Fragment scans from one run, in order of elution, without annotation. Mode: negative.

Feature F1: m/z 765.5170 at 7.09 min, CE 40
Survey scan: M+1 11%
8 to 33%: 330.2430 | over 33%: 78.9575 / 255.2331 / 256.2365 / 257.2396 / 284.2463 / 327.2336 / 328.2370 / 329.2399 / 765.5197

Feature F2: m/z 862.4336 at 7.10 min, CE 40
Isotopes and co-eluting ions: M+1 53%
8 to 33%: 98.9475 / 99.9243 / 152.9950 / 179.8910 / 518.1983 / 802.3900 / 844.4273 | over 33%: 78.9575 / 196.8941 / 255.2333

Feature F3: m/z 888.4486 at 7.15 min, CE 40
8 to 33%: 96.9682 / 99.9243 / 152.9947 / 179.8913 / 196.8944 / 241.0123 / 283.2642 / 284.2679 / 544.2148 | over 33%: 78.9575

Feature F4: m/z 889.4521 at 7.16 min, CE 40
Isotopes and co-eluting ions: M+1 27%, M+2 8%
8 to 33%: 99.9245 / 152.9949 / 179.8913 / 196.8943 / 281.2474 / 545.2151 / 829.4130 / 871.4375 / 889.4405 | over 33%: 78.9575

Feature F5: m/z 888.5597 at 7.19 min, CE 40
8 to 33%: 99.9243 / 115.9193 / 152.9948 / 179.8912 / 281.2485 / 544.2140 / 828.4081 | over 33%: 78.9575 / 196.8943 / 888.5660

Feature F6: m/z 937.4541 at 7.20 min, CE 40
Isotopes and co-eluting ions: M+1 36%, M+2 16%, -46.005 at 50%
8 to 33%: 196.0377 / 281.2498 / 537.2263 / 551.1989 / 612.5834 / 627.2046 / 845.4479 / 926.5128 | over 33%: 78.9575 / 581.2165

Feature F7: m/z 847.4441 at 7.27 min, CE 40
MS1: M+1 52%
8 to 33%: 99.9245 / 115.9197 / 116.9273 / 179.8912 / 180.8987 / 196.8945 / 255.2337 / 281.2478 | over 33%: 78.9575 / 847.4438

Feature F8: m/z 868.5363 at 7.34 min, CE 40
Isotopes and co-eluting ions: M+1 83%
8 to 33%: 417.0557 / 472.5038 / 533.6382 / 623.1191 / 822.0583 | over 33%: 78.9575 / 152.9945 / 283.2654 / 419.2575 / 723.4989

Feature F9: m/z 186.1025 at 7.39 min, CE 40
up to 8%: 116.9941 / 142.8959 / 145.0754 / 158.8916 / 166.9914 | 8 to 33%: 170.0710 | over 33%: 186.1028

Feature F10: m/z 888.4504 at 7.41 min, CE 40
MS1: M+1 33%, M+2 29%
8 to 33%: 98.9476 / 99.9244 / 152.9951 / 179.8914 / 281.2489 / 828.3987 / 870.4429 | over 33%: 78.9575 / 196.8943 / 888.4509

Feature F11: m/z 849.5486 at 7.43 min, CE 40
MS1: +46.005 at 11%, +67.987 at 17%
8 to 33%: 100.9443 / 115.9193 / 152.9945 / 179.8914 / 196.8947 / 284.2684 | over 33%: 78.9575 / 283.2682 / 327.2339 / 328.2372

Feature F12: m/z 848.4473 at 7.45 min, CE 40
up to 8%: 115.9191 / 122.9844 / 179.8916 / 538.3150 | 8 to 33%: 152.9949 / 196.8946 / 283.2428 | over 33%: 78.9575 / 283.2668 / 327.2337

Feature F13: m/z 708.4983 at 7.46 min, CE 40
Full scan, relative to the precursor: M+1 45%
8 to 33%: 78.9575 / 114.8626 / 259.2441 / 304.7001 / 422.2679 / 570.0101 / 636.0158 / 697.4918 / 708.5009 | over 33%: 303.2333

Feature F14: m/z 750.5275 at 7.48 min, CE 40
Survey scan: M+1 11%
8 to 33%: 152.9949 / 255.2336 / 256.2367 / 284.2587 / 690.5606 | over 33%: 78.9575 / 281.2483 / 282.2524 / 283.2549 / 750.5308

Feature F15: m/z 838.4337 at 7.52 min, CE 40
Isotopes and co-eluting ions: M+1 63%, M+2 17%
8 to 33%: 99.9243 / 152.9949 / 179.8912 / 196.8939 / 255.2332 / 283.2641 / 284.2681 / 751.5214 | over 33%: 78.9575 / 838.4318

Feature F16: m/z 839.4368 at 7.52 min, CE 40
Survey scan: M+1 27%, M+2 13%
8 to 33%: 99.9242 / 141.9591 / 152.9946 / 179.8910 / 196.8938 / 255.2338 / 779.3907 / 821.4205 | over 33%: 78.9576 / 839.4351

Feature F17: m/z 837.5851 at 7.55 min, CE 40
8 to 33%: 284.2686 / 327.2332 / 328.2366 / 419.2566 / 420.2607 | over 33%: 78.9575 / 152.9947 / 283.2656 / 750.5187 / 777.5638

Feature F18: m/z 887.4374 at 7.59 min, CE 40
up to 8%: 140.0106 / 270.9678 | 8 to 33%: 187.8916 / 196.0381 / 255.2336 / 511.2083 / 527.2053 / 795.4325 | over 33%: 78.9575 / 555.2009

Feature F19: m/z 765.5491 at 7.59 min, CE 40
8 to 33%: 242.2207 / 303.2329 / 304.2356 | over 33%: 78.9575 / 241.2179 / 255.2334 / 256.2366 / 329.2490 / 330.2524 / 705.5304

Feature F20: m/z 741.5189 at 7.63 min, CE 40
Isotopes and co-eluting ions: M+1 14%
8 to 33%: 462.6688 | over 33%: 78.9575 / 255.2331 / 256.2365 / 257.2404 / 303.2322 / 304.2368 / 305.2394 / 306.2433 / 741.5214

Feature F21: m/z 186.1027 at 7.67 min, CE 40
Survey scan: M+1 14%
up to 8%: 116.9945 / 141.0708 / 142.8971 / 145.0759 / 158.8919 / 166.9929 / 177.0150 | 8 to 33%: 170.0713 | over 33%: 186.1030

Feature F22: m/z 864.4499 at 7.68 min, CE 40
8 to 33%: 196.8946 / 283.2428 / 494.3270 / 804.4135 / 846.4479 / 864.4489 | over 33%: 78.9575 / 269.2490 / 327.2332 / 804.5565

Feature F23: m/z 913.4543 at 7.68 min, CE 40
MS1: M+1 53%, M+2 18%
up to 8%: 270.9676 | 8 to 33%: 140.0108 / 187.8924 / 196.0372 / 511.2116 / 555.2001 / 581.2141 / 603.2032 / 821.4365 | over 33%: 78.9575

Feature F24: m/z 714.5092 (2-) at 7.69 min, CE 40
up to 8%: 140.0103 / 605.7845 / 614.5622 / 637.0637 / 885.0594 | over 33%: 253.2178 / 255.2334 / 279.2326 / 281.2483 / 714.5080

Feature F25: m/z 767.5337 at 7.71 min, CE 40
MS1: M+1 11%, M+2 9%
8 to 33%: 256.2355 / 281.2495 / 331.2564 | over 33%: 78.9574 / 282.2527 / 283.2545 / 303.2330 / 304.2366 / 305.2392 / 767.5339

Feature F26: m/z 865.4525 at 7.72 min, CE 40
8 to 33%: 99.9243 / 179.8914 / 328.2378 / 805.4088 | over 33%: 78.9575 / 196.8941 / 269.2493 / 327.2339 / 805.5639 / 865.4517

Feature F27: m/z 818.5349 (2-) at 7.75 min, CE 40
8 to 33%: 152.9940 / 279.2336 / 281.2479 / 355.2672 / 421.2744 / 768.5558 | over 33%: 267.2694 / 403.2637 / 731.5052 / 818.5391

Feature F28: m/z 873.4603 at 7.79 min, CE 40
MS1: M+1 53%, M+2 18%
8 to 33%: 99.9248 / 115.9194 / 116.9271 / 179.8918 / 196.8939 / 236.9296 / 255.2338 / 307.2642 | over 33%: 78.9575 / 873.4587

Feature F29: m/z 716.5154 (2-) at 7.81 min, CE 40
up to 8%: 140.0107 / 453.2814 / 454.2820 | 8 to 33%: 257.2397 | over 33%: 255.2330 / 256.2366 / 279.2328 / 280.2361 / 281.2392 / 716.5165

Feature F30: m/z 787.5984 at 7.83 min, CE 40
8 to 33%: 152.9947 / 168.0425 / 279.2335 / 283.2643 / 284.2674 / 419.2557 / 420.2633 / 700.5029 | over 33%: 78.9575 / 727.5780

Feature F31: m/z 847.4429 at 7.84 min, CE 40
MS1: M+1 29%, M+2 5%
8 to 33%: 99.9244 / 115.9194 / 179.8908 / 239.2381 / 503.2035 / 787.3995 / 829.4382 | over 33%: 78.9575 / 196.8945 / 847.4416

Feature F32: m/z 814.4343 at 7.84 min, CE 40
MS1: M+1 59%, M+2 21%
8 to 33%: 179.8913 / 307.2671 / 327.2321 / 754.3927 | over 33%: 78.9575 / 99.9243 / 196.8942 / 255.2328 / 279.2327 / 814.4299

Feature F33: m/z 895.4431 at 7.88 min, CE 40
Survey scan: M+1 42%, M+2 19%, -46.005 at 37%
up to 8%: 155.9018 / 437.2882 | 8 to 33%: 180.8978 / 436.2828 / 493.2007 / 495.2158 / 511.2100 / 803.4406 | over 33%: 78.9575 / 539.2039

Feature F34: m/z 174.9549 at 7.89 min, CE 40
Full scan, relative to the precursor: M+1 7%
up to 8%: 174.9551 | 8 to 33%: 154.9918 | over 33%: 118.9650 / 146.9601

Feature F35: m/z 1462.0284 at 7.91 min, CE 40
up to 8%: 140.0106 / 196.0379 / 239.2382 | 8 to 33%: 255.2331 / 283.2419 / 436.2835 | over 33%: 279.2327 / 327.2330 / 714.5100 / 746.5155

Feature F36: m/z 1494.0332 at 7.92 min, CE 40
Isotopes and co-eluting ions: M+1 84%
up to 8%: 140.0107 / 196.0375 / 239.2381 / 418.2749 | 8 to 33%: 283.2427 / 436.2837 | over 33%: 327.2332 / 746.5154

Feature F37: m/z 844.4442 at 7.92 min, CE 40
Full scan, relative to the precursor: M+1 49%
8 to 33%: 97.9298 / 177.8969 / 239.2380 / 283.2638 / 500.2071 / 784.4122 / 826.4283 | over 33%: 78.9575 / 194.8999 / 844.4446

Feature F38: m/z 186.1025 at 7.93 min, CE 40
up to 8%: 70.0623 / 99.9245 | 8 to 33%: 170.0716 | over 33%: 186.1027

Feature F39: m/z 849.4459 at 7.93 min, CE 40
8 to 33%: 152.9948 / 196.8949 / 283.2654 / 297.2790 / 298.2845 / 327.2341 / 434.2782 / 762.5215 / 849.4451 | over 33%: 78.9575

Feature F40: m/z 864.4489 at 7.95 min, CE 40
8 to 33%: 98.9474 / 99.9243 / 179.8917 / 327.2333 / 328.2398 / 846.4255 / 864.4554 | over 33%: 78.9575 / 196.8944 / 804.5715

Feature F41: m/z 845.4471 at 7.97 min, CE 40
8 to 33%: 97.9300 / 113.9247 / 177.8972 / 500.2125 / 501.2119 / 672.4855 / 715.6733 | over 33%: 78.9575 / 194.9000 / 845.4514

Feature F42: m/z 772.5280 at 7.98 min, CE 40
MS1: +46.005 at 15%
up to 8%: 109.1068 | 8 to 33%: 59.0123 / 146.0583 / 327.2689 / 329.2497 / 462.3000 | over 33%: 78.9576 / 283.2430 / 327.2336 / 772.5304

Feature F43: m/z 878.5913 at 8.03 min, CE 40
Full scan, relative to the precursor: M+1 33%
8 to 33%: 106.0619 / 125.9690 / 196.8951 / 358.4008 / 626.2427 | over 33%: 78.9575 / 281.2484 / 329.2500 / 818.5775

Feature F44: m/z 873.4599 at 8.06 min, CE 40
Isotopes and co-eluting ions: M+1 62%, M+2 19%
up to 8%: 197.8952 / 529.2230 | 8 to 33%: 99.9245 / 115.9191 / 116.9271 / 179.8914 / 855.4533 | over 33%: 78.9575 / 196.8941 / 873.4599

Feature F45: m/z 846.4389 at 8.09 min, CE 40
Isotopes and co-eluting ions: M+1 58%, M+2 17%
8 to 33%: 115.9193 / 239.2385 / 502.2032 / 786.3956 / 828.4308 | over 33%: 78.9575 / 99.9243 / 179.8914 / 196.8943 / 846.4404

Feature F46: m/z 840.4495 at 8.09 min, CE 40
up to 8%: 196.8945 / 281.2474 | 8 to 33%: 78.9575 / 168.0421 / 279.2332 / 494.3262 / 840.4496 | over 33%: 269.2486 / 303.2328 / 780.5555

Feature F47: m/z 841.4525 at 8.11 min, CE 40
8 to 33%: 99.9245 / 196.8947 / 270.2523 / 781.4126 | over 33%: 78.9574 / 269.2479 / 303.2330 / 304.2362 / 781.5590 / 841.4518

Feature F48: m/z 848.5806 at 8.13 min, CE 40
8 to 33%: 196.8947 / 327.2334 / 433.2729 / 451.2841 / 761.5142 / 788.5626 / 830.4378 | over 33%: 78.9575 / 152.9945 / 297.2799

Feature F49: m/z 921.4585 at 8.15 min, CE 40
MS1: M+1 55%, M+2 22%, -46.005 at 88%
8 to 33%: 139.9065 / 155.9019 / 170.8891 / 462.2949 / 463.3003 / 519.2162 / 537.2273 / 829.4490 | over 33%: 78.9575 / 565.2226

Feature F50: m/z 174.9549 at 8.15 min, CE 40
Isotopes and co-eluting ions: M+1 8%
up to 8%: 154.9915 / 174.9557 | over 33%: 118.9650 / 146.9601

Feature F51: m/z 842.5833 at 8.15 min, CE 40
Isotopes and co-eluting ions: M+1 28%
8 to 33%: 180.8920 / 270.2511 / 305.2389 / 317.1996 / 824.4584 | over 33%: 78.9576 / 269.2494 / 303.2339 / 304.2350 / 782.5652

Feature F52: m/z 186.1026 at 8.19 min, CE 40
up to 8%: 70.0615 / 72.8843 / 100.8538 / 142.8966 | 8 to 33%: 170.0715 | over 33%: 186.1028

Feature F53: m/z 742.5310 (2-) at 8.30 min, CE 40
up to 8%: 140.0103 / 196.0377 / 255.2336 / 479.2915 | 8 to 33%: 282.2524 / 283.2537 | over 33%: 279.2328 / 280.2358 / 281.2436 / 742.5331

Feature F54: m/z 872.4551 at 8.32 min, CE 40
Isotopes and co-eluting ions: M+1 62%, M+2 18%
8 to 33%: 99.9243 / 115.9194 / 180.8991 / 528.2190 / 812.4106 / 854.4432 | over 33%: 78.9575 / 179.8913 / 196.8941 / 872.4540

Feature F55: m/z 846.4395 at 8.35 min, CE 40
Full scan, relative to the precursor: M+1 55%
8 to 33%: 144.8398 / 239.2393 / 716.9598 / 786.3945 | over 33%: 78.9576 / 99.9243 / 115.9192 / 179.8910 / 196.8946 / 846.4368

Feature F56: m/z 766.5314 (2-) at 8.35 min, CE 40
up to 8%: 140.0103 | 8 to 33%: 279.2325 / 283.2638 / 284.2679 / 285.2696 / 301.2166 / 302.2207 / 303.2249 / 307.2635 | over 33%: 766.5326

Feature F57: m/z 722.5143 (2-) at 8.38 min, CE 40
up to 8%: 105.4407 / 225.8516 / 418.2769 / 699.5287 / 798.9998 / 1095.2681 / 1230.8246 | 8 to 33%: 436.2842 | over 33%: 303.2328 / 722.5148

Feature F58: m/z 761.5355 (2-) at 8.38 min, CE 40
up to 8%: 121.8531 / 171.0051 / 284.2898 / 655.0337 | 8 to 33%: 152.9946 / 255.2334 / 269.2484 / 281.2479 | over 33%: 295.2636 / 761.5361

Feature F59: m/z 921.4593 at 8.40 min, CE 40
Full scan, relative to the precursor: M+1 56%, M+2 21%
up to 8%: 155.9017 | 8 to 33%: 139.9071 / 187.8925 / 462.3007 / 519.2224 / 521.2339 / 537.2289 / 829.4550 | over 33%: 78.9575 / 565.2223

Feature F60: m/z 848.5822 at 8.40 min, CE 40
8 to 33%: 115.9191 / 152.9946 / 179.8909 / 196.8942 / 283.2424 / 788.4181 | over 33%: 78.9575 / 297.2798 / 327.2334 / 788.5601

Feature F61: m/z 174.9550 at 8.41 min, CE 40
up to 8%: 174.9552 | 8 to 33%: 154.9918 | over 33%: 118.9650 / 146.9601

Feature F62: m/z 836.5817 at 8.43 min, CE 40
8 to 33%: 303.2329 / 327.2346 / 329.2491 / 437.2684 | over 33%: 78.9575 / 152.9946 / 283.2642 / 419.2581 / 749.5143 / 776.5611

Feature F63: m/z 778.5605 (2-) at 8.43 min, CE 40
up to 8%: 168.0420 / 269.2479 / 303.2332 / 466.3327 | 8 to 33%: 329.2492 | over 33%: 255.2331 / 718.5411 / 778.5707

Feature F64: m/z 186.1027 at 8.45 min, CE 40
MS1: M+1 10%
up to 8%: 97.9294 / 99.9239 / 115.9194 / 116.9941 / 142.8973 / 158.8921 / 166.9907 | 8 to 33%: 145.0758 / 170.0716 | over 33%: 186.1029

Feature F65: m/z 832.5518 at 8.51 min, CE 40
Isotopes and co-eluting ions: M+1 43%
8 to 33%: 78.9577 / 283.2422 / 291.2788 / 413.9702 / 427.0789 / 497.6874 / 548.9854 / 679.4903 | over 33%: 327.2327 / 832.5569

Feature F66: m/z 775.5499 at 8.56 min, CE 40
up to 8%: 283.2431 / 327.2328 / 328.2371 / 775.5494 | 8 to 33%: 168.0423 | over 33%: 78.9575 / 715.5785

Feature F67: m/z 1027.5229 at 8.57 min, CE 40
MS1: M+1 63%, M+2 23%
8 to 33%: 93.9456 / 107.9249 / 109.9405 / 192.9283 / 794.4158 | over 33%: 90.9220 / 90.9320 / 91.9299 / 149.9359 / 193.9262

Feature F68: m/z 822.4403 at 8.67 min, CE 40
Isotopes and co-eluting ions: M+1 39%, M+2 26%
8 to 33%: 99.9242 / 115.9193 / 179.8916 / 239.2389 / 375.2328 / 502.2068 / 762.3994 | over 33%: 78.9575 / 196.8948 / 822.4358

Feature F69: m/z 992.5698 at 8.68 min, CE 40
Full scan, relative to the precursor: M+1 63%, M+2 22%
up to 8%: 99.9244 / 116.9273 | 8 to 33%: 158.9745 | over 33%: 115.9193

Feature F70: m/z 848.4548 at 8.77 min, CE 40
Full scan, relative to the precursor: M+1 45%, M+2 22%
8 to 33%: 99.9242 / 115.9195 / 179.8915 / 239.2383 / 502.2034 / 788.4199 / 830.4449 | over 33%: 78.9575 / 196.8940 / 848.4530

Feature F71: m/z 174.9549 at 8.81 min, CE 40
up to 8%: 100.9245 / 155.0125 / 174.9550 | 8 to 33%: 154.9915 | over 33%: 118.9649 / 146.9600

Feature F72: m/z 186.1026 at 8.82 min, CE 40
up to 8%: 74.0362 / 99.9244 / 145.0755 / 155.8996 / 158.8918 | 8 to 33%: 170.0715 | over 33%: 186.1029

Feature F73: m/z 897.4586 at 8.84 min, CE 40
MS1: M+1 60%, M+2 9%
up to 8%: 274.8247 / 476.9124 | 8 to 33%: 170.8898 / 495.2206 / 511.2151 / 537.2328 / 565.2220 / 805.4490 | over 33%: 78.9575 / 539.2062

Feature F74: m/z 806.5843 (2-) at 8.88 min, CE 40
up to 8%: 257.2393 / 806.5790 | 8 to 33%: 255.2331 / 256.2366 / 283.2550 / 745.5575 | over 33%: 281.2485 / 282.2516 / 746.5639

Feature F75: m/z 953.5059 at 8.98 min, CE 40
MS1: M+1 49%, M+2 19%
8 to 33%: 89.9242 / 93.9456 / 107.9248 / 109.9406 / 192.9281 | over 33%: 90.9222 / 90.9320 / 91.9300 / 149.9357 / 193.9262

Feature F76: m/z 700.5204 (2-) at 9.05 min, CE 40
up to 8%: 140.0106 / 255.2323 / 256.2360 / 419.2767 / 437.2882 / 438.2890 | over 33%: 279.2325 / 280.2360 / 281.2394 / 700.5208

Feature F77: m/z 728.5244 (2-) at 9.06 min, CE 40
up to 8%: 267.2329 / 281.2478 / 1335.0927 / 1388.6057 | over 33%: 269.2487 / 279.2327 / 728.5262

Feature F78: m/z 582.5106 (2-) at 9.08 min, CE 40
8 to 33%: 81.8916 / 83.9656 / 117.7854 / 237.2223 / 263.2397 / 280.2644 / 482.7621 / 912.1367 / 1132.4591 | over 33%: 536.5042

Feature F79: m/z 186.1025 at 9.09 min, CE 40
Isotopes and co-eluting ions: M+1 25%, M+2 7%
up to 8%: 96.0117 / 97.9301 / 99.9240 / 142.8971 / 166.9914 | 8 to 33%: 116.9942 / 158.8919 / 170.0713 | over 33%: 186.1029

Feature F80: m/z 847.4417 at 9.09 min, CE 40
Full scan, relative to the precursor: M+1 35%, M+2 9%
up to 8%: 187.8914 / 214.8511 | 8 to 33%: 275.0775 / 495.2167 / 511.2151 / 539.2054 / 703.9273 / 755.4366 / 820.6866 | over 33%: 78.9575

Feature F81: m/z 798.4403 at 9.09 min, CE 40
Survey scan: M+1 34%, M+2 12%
8 to 33%: 99.9242 / 115.9191 / 141.9597 / 239.2378 / 279.2337 / 375.2318 | over 33%: 78.9576 / 196.8945 / 738.3945 / 798.4374

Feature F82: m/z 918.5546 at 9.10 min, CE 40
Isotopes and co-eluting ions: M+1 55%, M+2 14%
8 to 33%: 158.9745 | over 33%: 115.9193

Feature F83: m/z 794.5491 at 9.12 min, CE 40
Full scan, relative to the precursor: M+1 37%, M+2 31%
up to 8%: 442.9890 / 523.6476 | 8 to 33%: 72.0351 / 78.9574 / 255.2345 / 343.0305 / 718.5072 / 728.9717 | over 33%: 281.2487 / 744.5613

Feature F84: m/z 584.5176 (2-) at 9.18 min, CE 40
8 to 33%: 91.7636 / 152.5306 / 233.1833 / 273.7708 / 280.2638 / 282.2713 / 373.8421 / 931.5461 / 1110.2366 | over 33%: 538.5121

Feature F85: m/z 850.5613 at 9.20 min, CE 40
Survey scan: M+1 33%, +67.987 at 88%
8 to 33%: 283.2384 / 283.2664 / 344.9464 / 538.3116 | over 33%: 78.9576 / 255.2341 / 327.2341 / 329.2508 / 790.5502 / 850.5705

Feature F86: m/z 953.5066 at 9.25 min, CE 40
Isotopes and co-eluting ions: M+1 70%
8 to 33%: 89.9241 / 93.9455 / 107.9249 / 109.9405 / 192.9284 | over 33%: 90.9219 / 90.9321 / 91.9298 / 149.9357 / 193.9260

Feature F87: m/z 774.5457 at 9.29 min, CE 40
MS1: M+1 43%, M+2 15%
up to 8%: 102.8562 / 250.9782 / 327.2359 / 393.9162 / 462.3021 | 8 to 33%: 140.0104 | over 33%: 78.9574 / 303.2342 / 329.2494 / 774.5524

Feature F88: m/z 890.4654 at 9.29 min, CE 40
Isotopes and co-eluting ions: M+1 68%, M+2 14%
8 to 33%: 99.9241 / 115.9191 / 152.9944 / 179.8918 / 283.2653 / 546.2289 / 872.4529 | over 33%: 78.9575 / 196.8939 / 890.4683

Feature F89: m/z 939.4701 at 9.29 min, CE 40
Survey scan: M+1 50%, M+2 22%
8 to 33%: 196.0376 / 283.2632 / 480.3105 / 539.2353 / 555.2328 / 652.1495 / 847.4598 / 872.0976 | over 33%: 78.9574 / 583.2308

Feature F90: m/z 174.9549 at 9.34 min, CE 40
up to 8%: 111.0045 / 174.9552 | 8 to 33%: 154.9916 | over 33%: 118.9650 / 146.9600

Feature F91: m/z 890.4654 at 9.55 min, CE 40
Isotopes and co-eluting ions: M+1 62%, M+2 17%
8 to 33%: 115.9193 / 546.2295 / 830.4202 / 872.4566 | over 33%: 78.9575 / 99.9243 / 179.8914 / 196.8943 / 283.2646 / 890.4649

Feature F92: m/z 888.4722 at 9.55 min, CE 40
8 to 33%: 97.9300 / 113.9245 / 177.8963 / 283.2654 / 544.2336 / 828.4213 / 870.4586 | over 33%: 78.9575 / 194.8989 / 888.4677

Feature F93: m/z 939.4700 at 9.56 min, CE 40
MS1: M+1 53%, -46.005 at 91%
up to 8%: 884.4882 | 8 to 33%: 196.0380 / 283.2646 / 480.3127 / 481.3142 / 539.2446 / 555.2399 / 847.4636 | over 33%: 78.9575 / 583.2325

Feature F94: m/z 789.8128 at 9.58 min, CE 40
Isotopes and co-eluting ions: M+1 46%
up to 8%: 121.9999 / 229.1968 / 462.2992 | 8 to 33%: 59.0123 / 140.0107 / 196.0375 / 480.3100 | over 33%: 78.9575 / 283.2665 / 327.2335

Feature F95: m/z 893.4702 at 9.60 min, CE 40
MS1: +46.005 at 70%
8 to 33%: 100.9446 / 115.9192 / 152.9950 / 196.8946 / 198.8937 / 283.2648 / 833.5936 / 875.4627 | over 33%: 78.9575 / 893.4734

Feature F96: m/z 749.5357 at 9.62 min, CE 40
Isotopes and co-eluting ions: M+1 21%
8 to 33%: 152.9939 / 301.2171 / 302.2209 / 474.7299 / 673.2045 / 707.8846 | over 33%: 78.9573 / 255.2332 / 283.2646 / 749.5353

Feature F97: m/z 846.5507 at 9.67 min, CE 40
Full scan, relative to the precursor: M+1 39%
8 to 33%: 96.9682 / 157.0964 / 386.1198 / 437.2662 | over 33%: 78.9575 / 152.9945 / 281.2489 / 283.2637 / 419.2568 / 701.5160

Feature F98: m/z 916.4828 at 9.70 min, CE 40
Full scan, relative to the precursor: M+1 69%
8 to 33%: 99.9244 / 152.9952 / 180.8990 / 572.2449 / 856.4409 | over 33%: 78.9574 / 179.8912 / 196.8941 / 309.2804 / 916.4860

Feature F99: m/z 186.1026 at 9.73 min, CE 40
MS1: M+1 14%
up to 8%: 70.9927 / 92.9943 / 99.9245 / 116.9946 / 127.0480 / 142.8971 / 145.0758 / 166.9918 | 8 to 33%: 170.0712 | over 33%: 186.1030

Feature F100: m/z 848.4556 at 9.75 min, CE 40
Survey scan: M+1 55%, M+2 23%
8 to 33%: 69.9649 / 99.9245 / 179.8915 / 196.8937 / 316.7787 / 502.2024 / 830.4510 / 848.4625 | over 33%: 61.9868 / 78.9574

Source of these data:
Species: Mus musculus
MS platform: Thermo Q Exactive Plus Orbitrap
Run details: treatment: transverse aortic constriction; genotype: Fgf21 floxed control (wild type); time: 2 weeks post-surgery; material: heart; method: negative ion mode, reversed phase C18; sample source: Heart
Project: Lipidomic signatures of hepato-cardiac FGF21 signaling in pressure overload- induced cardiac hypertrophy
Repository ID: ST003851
